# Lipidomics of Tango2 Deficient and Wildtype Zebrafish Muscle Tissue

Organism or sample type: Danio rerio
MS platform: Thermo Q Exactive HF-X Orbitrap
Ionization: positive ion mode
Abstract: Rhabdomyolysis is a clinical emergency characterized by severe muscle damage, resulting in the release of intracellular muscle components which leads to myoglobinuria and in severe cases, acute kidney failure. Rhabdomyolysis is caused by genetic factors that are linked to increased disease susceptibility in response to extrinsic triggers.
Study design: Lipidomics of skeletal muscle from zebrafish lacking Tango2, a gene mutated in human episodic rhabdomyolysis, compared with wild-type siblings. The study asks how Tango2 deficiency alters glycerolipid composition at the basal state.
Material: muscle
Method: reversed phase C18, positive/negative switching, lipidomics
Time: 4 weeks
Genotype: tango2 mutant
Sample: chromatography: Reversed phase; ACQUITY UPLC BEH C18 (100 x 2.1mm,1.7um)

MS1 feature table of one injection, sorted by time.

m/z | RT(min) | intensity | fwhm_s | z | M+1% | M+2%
559.4722 | 15.52 | 7.8e6 | 12 | 1 | 55 | -
669.5831 | 15.52 | 6.8e6 | 12 | 1 | 55 | -
1108.9289 | 15.52 | 6.3e6 | 7 | 1 | 62 | -
851.7133 | 15.52 | 4.0e6 | 67 | - | - | -
654.5528 | 15.52 | 3.6e6 | 20 | - | - | -
1498.4099 | 15.52 | 3.1e6 | 16 | - | - | -
1455.0141 | 15.52 | 3.1e6 | 12 | - | - | -
665.6563 | 15.52 | 3.0e6 | 52 | - | - | -
813.6533 | 15.52 | 2.8e6 | 12 | - | - | -
963.7782 | 15.54 | 5.8e6 | 8 | 1 | 78 | -
586.4908 | 15.54 | 2.6e6 | 21 | - | - | -
992.8644 | 15.56 | 3.9e7 | 13 | 1 | 66 | -
647.5974 | 15.56 | 3.1e7 | 9 | 1 | 50 | 12
673.5868 | 15.56 | 2.4e7 | 5 | - | - | -
947.8034 | 15.56 | 2.3e7 | 8 | 1 | 66 | -
1319.2354 | 15.56 | 2.2e7 | 7 | 1 | 103 | 51
1019.9524 | 15.56 | 1.7e7 | 7 | 1 | 73 | -
668.6381 | 15.56 | 1.6e7 | 5 | 1 | 57 | -
879.7414 | 15.56 | 1.5e7 | 17 | - | - | -
1734.5193 | 15.56 | 1.2e7 | 5 | 1 | 138 | -
1326.2795 | 15.56 | 9.6e6 | 5 | 1 | 128 | -
984.0449 | 15.56 | 6.2e6 | 5 | 1 | 61 | -
257.2265 | 15.56 | 4.6e6 | 5 | - | - | -
287.2736 | 15.56 | 4.2e6 | 5 | - | - | -
1395.9095 | 15.56 | 3.3e6 | 7 | - | - | -
796.7395 | 15.56 | 3.3e6 | 16 | - | - | -
997.8184 | 15.56 | 2.9e6 | 9 | 1 | 83 | -
521.4569 | 15.56 | 2.6e6 | 13 | - | - | -
643.5663 | 15.58 | 3.2e7 | 9 | 1 | 44 | -
621.5816 | 15.58 | 2.6e7 | 12 | 1 | 42 | 10
854.7301 | 15.58 | 6.0e6 | 43 | - | - | -
664.4579 | 15.58 | 5.0e6 | 110 | - | - | -
975.8342 | 15.58 | 4.3e6 | 11 | - | - | -
935.8038 | 15.61 | 5.2e7 | 19 | 1 | 66 | -
973.8165 | 15.61 | 6.4e6 | 9 | 1 | 60 | -
1294.2247 | 15.61 | 5.0e6 | 5 | - | - | -
894.8191 | 15.63 | 2.4e7 | 7 | 1 | 47 | 15
1018.8821 | 15.63 | 1.3e7 | 15 | 1 | 89 | -
951.8362 | 15.63 | 7.9e6 | 8 | - | - | -
971.8711 | 15.63 | 7.6e6 | 13 | - | - | -
1817.6505 | 15.63 | 4.0e6 | 9 | 1 | 116 | 93
875.7123 | 15.63 | 3.2e6 | 11 | - | - | -
840.7095 | 15.63 | 2.7e6 | 11 | - | - | -
925.7626 | 15.65 | 5.4e7 | 9 | 1 | 64 | 26
887.8074 | 15.65 | 3.3e7 | 7 | - | - | -
960.8559 | 15.65 | 2.9e7 | 9 | 1 | 58 | 15
1791.6341 | 15.65 | 1.3e7 | 8 | 1 | 122 | 74
666.6019 | 15.65 | 7.6e6 | 135 | - | - | -
988.9297 | 15.65 | 7.3e6 | 5 | - | - | -
1796.5934 | 15.65 | 5.6e6 | 7 | 1 | 136 | -
948.8919 | 15.65 | 5.5e6 | 7 | - | - | -
974.9118 | 15.65 | 5.4e6 | 8 | - | - | -
1780.6184 | 15.65 | 5.2e6 | 7 | 1 | 84 | 83
682.6539 | 15.65 | 3.7e6 | 130 | - | - | -
780.5540 | 15.65 | 3.3e6 | 29 | - | - | -
1822.6009 | 15.65 | 2.8e6 | 8 | 1 | 111 | -
548.4765 | 15.65 | 2.6e6 | 24 | - | - | -
899.7463 | 15.67 | 4.5e7 | 8 | 1 | 60 | 32
1765.6162 | 15.67 | 2.1e7 | 7 | 1 | 121 | 93
861.7876 | 15.67 | 1.7e7 | 5 | - | - | -
951.7781 | 15.67 | 1.5e7 | 17 | 1 | 71 | -
868.8006 | 15.67 | 1.5e7 | 9 | 1 | 54 | 22
1754.6019 | 15.67 | 9.8e6 | 9 | 1 | 102 | 73
1770.5708 | 15.67 | 9.6e6 | 7 | 1 | 116 | 86
1744.5510 | 15.67 | 8.0e6 | 7 | 1 | 134 | 95
963.9094 | 15.67 | 7.5e6 | 11 | 1 | 42 | -
702.6216 | 15.67 | 7.1e6 | 131 | - | - | -
218.8392 | 15.67 | 6.0e6 | 15 | - | - | -
962.9116 | 15.67 | 4.6e6 | 5 | - | - | -
646.6333 | 15.67 | 3.3e6 | 127 | - | - | -
1739.6052 | 15.70 | 2.1e7 | 7 | 1 | 116 | 72
1713.5841 | 15.70 | 1.2e7 | 5 | 1 | 104 | 63
1728.5884 | 15.70 | 6.9e6 | 8 | 1 | 124 | 86
842.7862 | 15.70 | 6.4e6 | 11 | 1 | 41 | -
857.7573 | 15.72 | 4.6e7 | 8 | 1 | 70 | -
934.8502 | 15.72 | 1.8e7 | 11 | 1 | 71 | 31
873.7304 | 15.72 | 1.2e7 | 7 | 1 | 65 | -
841.7833 | 15.72 | 7.4e6 | 9 | - | - | -
1144.9158 | 15.72 | 4.3e6 | 23 | - | - | -
922.8737 | 15.72 | 4.0e6 | 7 | - | - | -
1032.8965 | 15.74 | 4.4e7 | 12 | 1 | 74 | -
683.5971 | 15.74 | 4.0e7 | 15 | 1 | 47 | -
1809.5378 | 15.74 | 1.5e7 | 5 | 1 | 121 | -
1177.1057 | 15.74 | 9.2e6 | 9 | 1 | 81 | -
1808.5316 | 15.74 | 7.4e6 | 5 | - | - | -
709.6121 | 15.74 | 3.9e6 | 23 | - | - | -
1727.5936 | 15.74 | 2.8e6 | 8 | - | - | -
939.8382 | 15.76 | 4.3e7 | 9 | 1 | 74 | 27
1092.8895 | 15.76 | 6.3e6 | 16 | - | - | -
813.6547 | 15.76 | 4.6e6 | 16 | 1 | 65 | -
733.6129 | 15.76 | 2.8e6 | 5 | - | - | -
961.8196 | 15.78 | 5.1e7 | 9 | 1 | 69 | -
977.7938 | 15.78 | 1.9e7 | 9 | 1 | 64 | 32
1012.8934 | 15.78 | 1.0e7 | 9 | 1 | 66 | -
1011.8368 | 15.78 | 8.1e6 | 8 | 1 | 51 | -
949.8642 | 15.78 | 6.1e6 | 13 | - | - | -
1058.9110 | 15.78 | 5.7e6 | 11 | 1 | 53 | -
915.7676 | 15.78 | 3.7e6 | 11 | - | - | -
953.7815 | 15.78 | 2.9e6 | 16 | - | - | -
913.8215 | 15.81 | 2.6e7 | 17 | - | - | -
986.8795 | 15.81 | 9.9e6 | 16 | 1 | 42 | -
651.5922 | 15.81 | 7.2e6 | 7 | 1 | 55 | -
707.5986 | 15.81 | 6.2e6 | 8 | 1 | 44 | -
1027.8111 | 15.81 | 3.0e6 | 8 | - | - | -
294.1602 | 15.81 | 2.9e6 | 147 | - | - | -
871.7714 | 15.83 | 2.8e7 | 12 | - | - | -
965.8549 | 15.83 | 1.7e7 | 16 | - | - | -
987.8336 | 15.83 | 1.7e7 | 13 | 1 | 67 | -
887.7467 | 15.83 | 8.0e6 | 11 | 1 | 61 | -
1003.8071 | 15.83 | 7.4e6 | 13 | 1 | 63 | -
853.7303 | 15.83 | 4.8e6 | 17 | - | - | -
429.3731 | 15.83 | 4.1e6 | 49 | - | - | -
1038.9059 | 15.83 | 3.7e6 | 13 | - | - | -
923.8037 | 15.85 | 3.3e7 | 13 | - | - | -
563.5404 | 15.85 | 1.1e7 | 7 | 1 | 36 | -
939.7791 | 15.85 | 1.1e7 | 12 | - | - | -
879.7448 | 15.85 | 9.5e6 | 33 | 1 | 75 | -
384.3261 | 15.85 | 8.4e6 | 132 | - | - | -
1142.9006 | 15.85 | 6.8e6 | 21 | 1 | 103 | -
1093.8940 | 15.85 | 6.7e6 | 16 | - | - | -
905.7601 | 15.85 | 6.4e6 | 32 | 1 | 72 | -
589.5560 | 15.85 | 4.0e6 | 11 | - | - | -
1116.8868 | 15.85 | 3.8e6 | 27 | - | - | -
1118.9008 | 15.85 | 3.7e6 | 17 | 1 | 64 | -
386.3423 | 15.85 | 2.8e6 | 119 | - | - | -
897.7867 | 15.87 | 4.9e7 | 15 | - | - | -
948.8582 | 15.87 | 1.2e7 | 13 | - | - | -
647.5976 | 15.90 | 4.4e7 | 11 | 1 | 47 | -
913.7627 | 15.90 | 1.6e7 | 13 | 1 | 61 | -
1883.5582 | 15.90 | 8.1e6 | 7 | 1 | 132 | -
537.5234 | 15.90 | 5.0e6 | 7 | - | - | -
1882.5586 | 15.90 | 4.3e6 | 5 | - | - | -
681.5953 | 15.90 | 2.7e6 | 99 | - | - | -
645.5823 | 15.92 | 5.7e7 | 11 | 1 | 48 | -
621.5816 | 15.92 | 4.6e7 | 11 | 1 | 41 | 11
1009.8993 | 15.92 | 3.7e7 | 17 | - | - | -
949.8194 | 15.92 | 2.5e7 | 12 | 1 | 71 | 30
965.7943 | 15.92 | 9.8e6 | 11 | 1 | 62 | 32
974.8719 | 15.92 | 7.9e6 | 12 | 1 | 58 | -
940.7821 | 15.92 | 7.2e6 | 12 | 1 | 40 | -
1000.8913 | 15.92 | 6.4e6 | 9 | 1 | 60 | -
1013.8451 | 15.92 | 4.0e6 | 19 | 1 | 81 | -
565.5574 | 15.92 | 4.0e6 | 5 | - | - | -
1047.9181 | 15.92 | 3.3e6 | 17 | - | - | -
673.6131 | 15.94 | 2.0e7 | 12 | 1 | 49 | -
1399.3137 | 15.94 | 3.9e6 | 8 | 1 | 104 | -
852.7167 | 15.94 | 2.7e6 | 45 | - | - | -
1148.9784 | 15.94 | 2.6e6 | 7 | 1 | 86 | -
975.8345 | 15.96 | 1.3e7 | 9 | 1 | 80 | -
953.8525 | 15.96 | 1.0e7 | 9 | - | - | -
991.8097 | 15.96 | 6.1e6 | 9 | 1 | 63 | -
1026.9073 | 15.96 | 3.7e6 | 11 | - | - | -
1432.4180 | 15.96 | 3.3e6 | 9 | 2 | 116 | -
1026.0927 | 15.96 | 3.1e6 | 16 | 1 | 87 | -
675.6290 | 15.98 | 2.4e7 | 9 | 1 | 45 | 12
671.5979 | 15.98 | 2.2e7 | 9 | 1 | 54 | -
1046.9112 | 15.98 | 3.7e6 | 23 | - | - | -
1020.8964 | 16.01 | 2.6e7 | 9 | 1 | 75 | -
892.7409 | 16.01 | 1.3e7 | 41 | 1 | 56 | -
866.7244 | 16.01 | 7.6e6 | 65 | - | - | -
761.5887 | 16.01 | 6.2e6 | 56 | - | - | -
878.7339 | 16.01 | 5.1e6 | 44 | - | - | -
890.7251 | 16.01 | 4.8e6 | 56 | 1 | 76 | -
734.5691 | 16.01 | 4.2e6 | 68 | - | - | -
784.5847 | 16.01 | 3.6e6 | 19 | - | - | -
786.6020 | 16.01 | 3.4e6 | 69 | - | - | -
780.5542 | 16.01 | 3.0e6 | 32 | - | - | -
818.7235 | 16.01 | 2.9e6 | 47 | - | - | -
864.7124 | 16.01 | 2.7e6 | 48 | - | - | -
994.8807 | 16.03 | 3.3e7 | 16 | 1 | 68 | -
996.8952 | 16.03 | 3.0e7 | 17 | 1 | 62 | -
649.6132 | 16.03 | 2.4e7 | 12 | 1 | 46 | 11
685.6134 | 16.05 | 4.7e7 | 19 | - | - | -
687.6287 | 16.05 | 4.2e7 | 15 | 1 | 42 | -
953.7941 | 16.05 | 2.6e7 | 11 | 1 | 60 | 24
988.8886 | 16.05 | 1.9e7 | 11 | 1 | 44 | 16
701.6186 | 16.05 | 1.2e7 | 134 | - | - | -
1094.9043 | 16.05 | 1.2e7 | 17 | - | - | -
1014.9050 | 16.05 | 9.1e6 | 19 | 1 | 70 | -
915.8377 | 16.05 | 8.4e6 | 11 | - | - | -
922.8516 | 16.05 | 7.6e6 | 8 | 1 | 37 | -
963.8349 | 16.07 | 3.9e7 | 17 | 1 | 67 | -
369.3518 | 16.07 | 2.2e7 | 9 | 1 | 25 | -
218.8383 | 16.07 | 3.3e6 | 23 | - | - | -
385.3297 | 16.07 | 2.7e6 | 123 | - | - | -
962.8741 | 16.10 | 1.8e7 | 9 | 1 | 45 | -
979.8098 | 16.10 | 1.4e7 | 17 | 1 | 84 | 32
1958.5792 | 16.10 | 8.6e6 | 5 | 1 | 63 | 64
896.8351 | 16.10 | 8.1e6 | 8 | 1 | 45 | -
1957.5771 | 16.10 | 4.4e6 | 5 | - | - | -
1822.6836 | 16.10 | 2.8e6 | 5 | - | - | -
927.7777 | 16.12 | 2.2e7 | 9 | 1 | 65 | 26
1796.6699 | 16.12 | 3.0e6 | 5 | - | - | -
1010.9112 | 16.14 | 5.6e7 | 17 | - | - | -
885.7888 | 16.14 | 3.8e7 | 7 | - | - | -
887.7938 | 16.14 | 1.2e7 | 9 | - | - | -
1060.9293 | 16.14 | 1.1e7 | 11 | 1 | 73 | -
901.7622 | 16.14 | 1.1e7 | 5 | 1 | 60 | -
1095.9081 | 16.14 | 1.0e7 | 17 | - | - | -
815.6706 | 16.14 | 8.2e6 | 12 | 1 | 54 | 21
869.8142 | 16.14 | 6.9e6 | 7 | - | - | -
715.6600 | 16.14 | 6.3e6 | 16 | - | - | -
668.6177 | 16.14 | 5.8e6 | 114 | - | - | -
937.8654 | 16.14 | 3.3e6 | 5 | - | - | -
917.8541 | 16.16 | 2.5e7 | 11 | - | - | -
665.5989 | 16.16 | 1.5e7 | 135 | - | - | -
681.6512 | 16.16 | 7.2e6 | 134 | - | - | -
1068.8887 | 16.16 | 7.0e6 | 16 | 1 | 76 | -
596.4762 | 16.16 | 3.0e6 | 71 | - | - | -
759.6734 | 16.16 | 2.8e6 | 107 | - | - | -
1062.9430 | 16.19 | 1.4e7 | 9 | 1 | 62 | -
1196.0769 | 16.19 | 6.8e6 | 9 | 1 | 84 | 33
1070.9010 | 16.19 | 6.1e6 | 15 | - | - | -
1089.9604 | 16.19 | 2.8e6 | 8 | - | - | -
689.6445 | 16.21 | 3.5e7 | 9 | 1 | 50 | 14
1034.9123 | 16.21 | 3.1e7 | 11 | 1 | 72 | -
686.6165 | 16.21 | 2.5e7 | 19 | - | - | -
989.8499 | 16.21 | 2.3e7 | 9 | 1 | 71 | 27
967.8709 | 16.21 | 1.6e7 | 11 | - | - | -
1005.8228 | 16.21 | 9.5e6 | 9 | 1 | 57 | 35
368.4254 | 16.21 | 7.1e6 | 152 | - | - | -
1040.9207 | 16.21 | 7.0e6 | 8 | 1 | 79 | -
1026.9405 | 16.21 | 3.3e6 | 17 | - | - | -
1017.8778 | 16.21 | 2.9e6 | 13 | - | - | -
663.6284 | 16.23 | 4.2e7 | 8 | 1 | 45 | -
1011.9145 | 16.23 | 3.9e7 | 17 | - | - | -
941.8544 | 16.23 | 1.3e7 | 17 | - | - | -
711.6288 | 16.23 | 7.5e6 | 16 | 1 | 51 | -
775.6977 | 16.23 | 4.7e6 | 7 | 1 | 52 | -
595.5581 | 16.23 | 2.9e6 | 13 | - | - | -
993.8856 | 16.25 | 3.9e6 | 17 | - | - | -
897.8576 | 16.25 | 3.9e6 | 13 | - | - | -
880.7468 | 16.27 | 4.6e6 | 47 | - | - | -
1015.8610 | 16.27 | 3.7e6 | 19 | - | - | -
788.6151 | 16.27 | 3.0e6 | 72 | - | - | -
1002.9037 | 16.30 | 6.0e6 | 13 | 1 | 64 | -
925.8202 | 16.32 | 2.6e7 | 12 | 1 | 72 | -
951.8357 | 16.32 | 2.1e7 | 13 | 1 | 73 | -
941.7950 | 16.32 | 9.6e6 | 12 | 1 | 62 | 25
976.8914 | 16.32 | 7.4e6 | 13 | 1 | 56 | -
836.5452 | 16.32 | 3.3e6 | 140 | - | - | -
591.5715 | 16.32 | 3.3e6 | 8 | - | - | -
1150.9957 | 16.32 | 2.8e6 | 9 | 1 | 73 | -
240.2324 | 16.32 | 2.6e6 | 9 | - | - | -
675.6290 | 16.34 | 2.9e7 | 11 | 1 | 46 | -
977.8503 | 16.34 | 1.3e7 | 11 | 1 | 70 | -
967.8105 | 16.34 | 8.2e6 | 13 | 1 | 65 | 32
993.8260 | 16.34 | 5.3e6 | 11 | 1 | 77 | 35
1028.9190 | 16.34 | 4.6e6 | 8 | 1 | 68 | -
1124.9820 | 16.34 | 3.0e6 | 13 | 1 | 78 | -
649.6131 | 16.36 | 3.5e7 | 12 | 1 | 45 | 12
673.6136 | 16.36 | 3.5e7 | 11 | 1 | 47 | -
915.7784 | 16.36 | 3.8e6 | 13 | 1 | 55 | -
565.5577 | 16.36 | 3.7e6 | 7 | - | - | -
998.9125 | 16.41 | 2.7e7 | 17 | 1 | 71 | -
1048.9280 | 16.43 | 5.6e6 | 11 | 1 | 69 | -
703.6601 | 16.43 | 3.8e6 | 12 | 1 | 50 | -
699.6316 | 16.43 | 3.4e6 | 19 | - | - | -
242.2844 | 16.45 | 1.4e7 | 159 | - | - | -
920.7720 | 16.45 | 3.9e6 | 57 | 1 | 66 | -
677.6431 | 16.47 | 6.4e6 | 17 | 1 | 50 | -
1023.9131 | 16.50 | 7.0e6 | 40 | 1 | 99 | -
965.8514 | 16.52 | 4.3e7 | 12 | 1 | 70 | 25
981.8249 | 16.52 | 1.8e7 | 11 | 1 | 65 | 26
1016.9194 | 16.52 | 1.4e7 | 11 | 1 | 64 | 25
991.8659 | 16.52 | 1.2e7 | 20 | 1 | 74 | -
1096.9192 | 16.52 | 1.2e7 | 16 | 1 | 90 | 40
949.8781 | 16.52 | 8.9e6 | 5 | 1 | 56 | 19
715.6600 | 16.52 | 6.4e6 | 17 | 1 | 58 | -
1007.8400 | 16.52 | 6.1e6 | 15 | 1 | 68 | 40
1042.9348 | 16.52 | 5.6e6 | 21 | 1 | 48 | -
943.8677 | 16.52 | 4.1e6 | 11 | - | - | -
633.5822 | 16.54 | 4.0e7 | 9 | 1 | 45 | -
1070.9042 | 16.54 | 9.1e6 | 16 | 1 | 89 | 41
509.8486 | 16.54 | 2.9e6 | 130 | - | - | -
939.8359 | 16.56 | 4.3e7 | 8 | 1 | 68 | 24
955.8093 | 16.56 | 1.8e7 | 8 | 1 | 66 | 28
990.9048 | 16.56 | 1.4e7 | 8 | 1 | 61 | 18
924.8670 | 16.56 | 5.0e6 | 8 | 1 | 42 | -
1127.0619 | 16.56 | 2.9e6 | 7 | 1 | 93 | -
689.6434 | 16.59 | 3.0e7 | 12 | 1 | 47 | -
1038.9431 | 16.59 | 1.6e7 | 19 | - | - | -
1088.9604 | 16.59 | 3.6e6 | 17 | 1 | 85 | -
607.5666 | 16.61 | 5.3e7 | 8 | 1 | 45 | 9
663.6250 | 16.61 | 4.1e7 | 12 | 1 | 40 | 9
913.8206 | 16.61 | 1.9e7 | 7 | 1 | 68 | 24
929.7935 | 16.61 | 7.3e6 | 7 | 1 | 60 | -
1090.9742 | 16.61 | 3.7e6 | 30 | - | - | -
897.8464 | 16.61 | 3.4e6 | 7 | 1 | 70 | -
1205.1381 | 16.65 | 6.2e6 | 11 | 1 | 82 | 36
995.9005 | 16.65 | 2.9e6 | 12 | - | - | -
1012.9279 | 16.68 | 4.8e7 | 19 | 1 | 73 | 28
717.6764 | 16.68 | 7.3e6 | 11 | 1 | 50 | -
1017.8807 | 16.68 | 4.8e6 | 9 | 1 | 74 | -
713.6450 | 16.70 | 1.0e7 | 11 | 1 | 49 | -
691.6599 | 16.70 | 8.7e6 | 8 | 1 | 48 | -
1039.9467 | 16.72 | 1.1e7 | 20 | - | - | -
739.6607 | 16.72 | 2.6e6 | 17 | 1 | 56 | -
979.8659 | 16.77 | 8.5e6 | 12 | 1 | 70 | -
995.8416 | 16.77 | 3.8e6 | 12 | 1 | 68 | 28
1126.9966 | 16.77 | 3.3e6 | 9 | 1 | 93 | 38
1030.9351 | 16.77 | 2.8e6 | 12 | 1 | 86 | -
675.6294 | 16.79 | 4.4e7 | 11 | 1 | 47 | -
703.6601 | 16.79 | 4.0e6 | 12 | 1 | 47 | -
1000.9283 | 16.81 | 2.1e7 | 13 | 1 | 72 | 29
953.8524 | 16.81 | 1.4e7 | 9 | 1 | 73 | 29
969.8262 | 16.81 | 6.1e6 | 12 | 1 | 61 | 26
1004.9207 | 16.81 | 4.5e6 | 9 | 1 | 69 | -
649.6138 | 16.83 | 5.1e7 | 9 | 1 | 46 | 12
701.6463 | 16.83 | 3.1e6 | 16 | 1 | 48 | -
922.8810 | 16.86 | 5.7e7 | 15 | 1 | 63 | 22
677.6428 | 16.86 | 9.2e6 | 13 | 1 | 43 | -
927.8360 | 16.86 | 7.3e6 | 15 | - | - | -
1064.9586 | 16.86 | 6.3e6 | 28 | 1 | 85 | -
943.8094 | 16.86 | 3.2e6 | 7 | 1 | 58 | -
978.9099 | 16.86 | 2.7e6 | 13 | - | - | -
1026.9439 | 16.88 | 5.1e6 | 22 | 1 | 82 | -
875.7154 | 16.90 | 3.9e6 | 86 | 1 | 57 | -
715.6607 | 16.97 | 7.9e6 | 19 | 1 | 52 | -
993.8824 | 17.01 | 8.9e6 | 14 | 1 | 65 | 25
1009.8570 | 17.01 | 4.0e6 | 14 | 1 | 78 | 30
1044.9509 | 17.01 | 2.9e6 | 15 | 1 | 68 | -
689.6449 | 17.04 | 4.0e7 | 11 | 1 | 50 | -
1014.9439 | 17.06 | 2.3e7 | 23 | 1 | 71 | 28
661.6137 | 17.06 | 2.1e7 | 11 | 1 | 47 | -
967.8685 | 17.06 | 1.6e7 | 11 | 1 | 68 | 27
1018.9366 | 17.06 | 5.2e6 | 8 | 1 | 63 | -
983.8368 | 17.06 | 4.5e6 | 7 | 1 | 63 | -
663.6291 | 17.08 | 5.0e7 | 10 | 1 | 47 | 9
717.6753 | 17.08 | 5.0e6 | 14 | 1 | 47 | -
1092.9915 | 17.08 | 3.7e6 | 29 | - | - | -
936.8965 | 17.11 | 6.0e7 | 8 | 1 | 66 | 22
635.5980 | 17.11 | 1.4e7 | 8 | 1 | 44 | 9
691.6567 | 17.11 | 8.2e6 | 14 | 1 | 48 | -
941.8522 | 17.11 | 7.3e6 | 8 | 1 | 77 | 23
957.8238 | 17.11 | 3.4e6 | 8 | 1 | 65 | -
992.9204 | 17.11 | 3.0e6 | 5 | - | - | -
917.8544 | 17.13 | 3.3e7 | 11 | 1 | 71 | 25
1219.1531 | 17.13 | 3.2e7 | 11 | 1 | 85 | 39
1224.1080 | 17.13 | 3.0e6 | 12 | 1 | 95 | -
1078.9965 | 17.15 | 5.4e6 | 7 | 1 | 85 | 35
805.7292 | 17.15 | 4.9e6 | 8 | 1 | 56 | -
833.7601 | 17.15 | 2.8e6 | 7 | - | - | -
1195.1261 | 17.17 | 1.5e7 | 8 | 1 | 90 | 46
745.7076 | 17.17 | 2.7e6 | 12 | 1 | 58 | -
1040.9596 | 17.20 | 1.8e7 | 14 | 1 | 71 | 26
1066.9750 | 17.22 | 9.0e6 | 19 | 1 | 70 | 29
741.6763 | 17.22 | 3.5e6 | 11 | 1 | 51 | -
1002.9438 | 17.26 | 1.2e7 | 14 | 1 | 74 | 31
703.6607 | 17.29 | 4.8e6 | 12 | 1 | 53 | -
1093.9949 | 17.29 | 2.7e6 | 29 | - | - | -
1028.9598 | 17.31 | 4.4e6 | 18 | 1 | 78 | 33
976.9280 | 17.33 | 2.5e7 | 14 | 1 | 69 | 25
981.8835 | 17.33 | 3.4e6 | 14 | 1 | 78 | -
677.6448 | 17.36 | 9.3e6 | 17 | 1 | 48 | 10
950.9123 | 17.38 | 1.8e7 | 18 | 1 | 62 | 23
955.8666 | 17.38 | 3.0e6 | 10 | - | - | -
901.7268 | 17.50 | 3.2e6 | 100 | - | - | -
1016.9595 | 17.52 | 4.9e6 | 14 | 1 | 72 | 26
774.6013 | 18.13 | 5.9e6 | 22 | - | - | -
761.5891 | 18.15 | 2.1e7 | 22 | 1 | 32 | 8
734.5699 | 18.15 | 1.3e7 | 22 | 1 | 45 | -
788.6164 | 18.15 | 1.1e7 | 22 | - | - | -
786.6010 | 18.15 | 1.0e7 | 25 | - | - | -
775.6047 | 18.25 | 2.7e6 | 23 | - | - | -
760.5856 | 18.27 | 4.3e7 | 23 | - | - | -
806.5701 | 18.27 | 2.7e7 | 16 | 1 | 48 | 28
782.5696 | 18.27 | 1.6e7 | 17 | 1 | 48 | -
758.5698 | 18.27 | 1.5e7 | 23 | 1 | 43 | -
780.5544 | 18.27 | 1.1e7 | 19 | 1 | 52 | -
784.5850 | 18.27 | 1.1e7 | 25 | 1 | 45 | -
756.5543 | 18.27 | 9.9e6 | 17 | 1 | 46 | -
832.5856 | 18.27 | 8.1e6 | 22 | 1 | 50 | -
834.6007 | 18.27 | 6.1e6 | 23 | 1 | 49 | -
787.6047 | 18.27 | 4.8e6 | 25 | - | - | -
732.5544 | 18.27 | 4.4e6 | 23 | 1 | 45 | -
789.6202 | 18.27 | 4.2e6 | 22 | - | - | -
830.5700 | 18.27 | 3.7e6 | 22 | 1 | 48 | -
804.5541 | 18.27 | 3.3e6 | 19 | 1 | 48 | -
746.5696 | 18.27 | 3.1e6 | 22 | - | - | -
772.5855 | 18.27 | 2.7e6 | 25 | - | - | -
754.5388 | 18.27 | 2.6e6 | 19 | 1 | 49 | -
806.5704 | 19.23 | 5.1e6 | 15 | 1 | 50 | 23
782.5697 | 19.23 | 2.9e6 | 16 | 1 | 48 | -
